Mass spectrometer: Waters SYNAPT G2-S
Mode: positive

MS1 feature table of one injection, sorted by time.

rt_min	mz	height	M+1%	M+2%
18.61	896.770	5.2e3	-	-
18.61	758.221	5.2e3	-	-
18.61	897.779	5.1e3	-	-
18.66	803.783	1.2e4	-	-
18.66	599.502	5.2e3	-	-
18.71	361.366	6.8e3	-	-
18.71	298.347	5.5e3	-	-
18.71	268.263	5.3e3	-	-
18.71	366.372	5.2e3	-	-
18.76	256.263	6.6e3	-	-
18.76	798.665	5.7e3	-	-
18.76	508.444	5.2e3	-	-
18.81	227.200	6.7e3	-	-
18.81	804.705	4.8e3	-	-
18.81	783.645	4.7e3	-	-
18.89	488.357	8.3e3	-	-
18.89	303.304	6.4e3	-	-
18.89	113.132	5.9e3	-	-
18.89	660.485	5.8e3	-	-
18.89	391.284	5.4e3	-	-
18.89	106.037	5.1e3	-	-
18.89	894.844	4.8e3	-	-
18.94	919.714	4.6e3	-	-
18.94	706.501	4.4e3	-	-
18.99	195.185	7.8e3	-	-
18.99	786.665	6.0e3	-	-
18.99	903.745	4.2e3	-	-
19.04	576.409	1.2e4	44	-
19.04	341.018	6.9e3	-	-
19.04	336.326	6.1e3	-	-
19.04	427.304	5.9e3	-	-
19.04	708.488	5.7e3	-	-
19.04	837.693	5.7e3	-	-
19.04	441.322	5.3e3	-	-
19.09	532.383	1.1e4	-	-
19.09	287.237	9.6e3	-	-
19.09	445.120	8.3e3	-	-
19.09	371.101	6.7e3	-	-
19.09	258.279	6.6e3	-	-
19.09	283.282	6.0e3	-	-
19.09	221.084	5.8e3	-	-
19.09	788.680	5.5e3	-	-
19.09	874.730	5.3e3	-	-
19.09	905.682	5.0e3	-	-
19.09	322.317	5.0e3	-	-
19.14	209.201	1.2e4	-	-
19.14	371.228	1.2e4	-	-
19.14	620.435	1.0e4	47	-
19.14	223.064	9.1e3	-	-
19.14	503.106	8.6e3	51	-
19.14	415.255	8.5e3	-	-
19.14	305.247	6.8e3	-	-
19.14	358.367	5.9e3	-	-
19.14	886.732	5.6e3	-	-
19.14	104.107	5.2e3	-	-
19.14	617.511	5.2e3	-	-
19.14	666.602	4.9e3	-	-
19.14	444.332	4.8e3	-	-
19.14	913.757	4.3e3	-	-
19.19	643.526	9.3e3	-	-
19.19	682.496	5.4e3	-	-
19.19	911.744	4.8e3	-	-
19.24	304.300	9.3e3	-	-
19.24	312.362	7.5e3	-	-
19.24	839.652	7.1e3	-	-
19.24	469.329	6.9e3	-	-
19.24	787.618	6.7e3	61	-
19.24	828.657	6.7e3	-	-
19.24	853.669	6.6e3	-	-
19.24	881.701	6.2e3	-	-
19.24	704.508	6.2e3	-	-
19.24	645.966	6.0e3	-	-
19.24	900.748	5.8e3	-	-
19.24	814.639	5.4e3	-	-
19.24	860.715	5.3e3	-	-
19.24	579.426	5.2e3	-	-
19.24	847.700	5.0e3	-	-
19.24	922.733	4.9e3	-	-
19.24	804.653	4.9e3	-	-
19.24	638.470	4.7e3	-	-
19.24	152.989	4.3e3	-	-
19.29	769.545	9.9e3	84	-
19.29	733.520	8.5e3	73	-
19.29	791.558	7.9e3	81	-
19.29	789.631	7.2e3	-	-
19.29	755.530	7.2e3	-	-
19.29	712.005	7.0e3	-	-
19.29	689.992	6.9e3	-	-
19.29	118.122	5.6e3	-	-
19.29	893.698	5.6e3	-	-
19.29	471.286	5.6e3	-	-
19.29	748.536	5.5e3	-	-
19.29	726.521	5.4e3	-	-
19.29	813.572	5.2e3	-	-
19.29	802.639	5.2e3	-	-
19.29	701.408	4.4e3	-	-
19.37	489.314	6.3e3	-	-
19.37	503.313	4.1e3	-	-
19.42	577.366	1.0e4	-	-
19.42	555.353	8.8e3	55	-
19.42	533.339	8.7e3	-	-
19.42	511.327	8.3e3	-	-
19.42	599.379	7.3e3	62	-
19.42	621.392	5.7e3	57	-
19.42	90.977	5.7e3	-	-
19.42	643.405	5.2e3	-	-
19.42	584.370	4.2e3	-	-
19.42	606.382	3.5e3	-	-
19.42	529.370	2.9e3	-	-
19.42	196.181	2.8e3	-	-
19.47	166.134	5.5e3	-	-
19.47	665.419	3.6e3	-	-
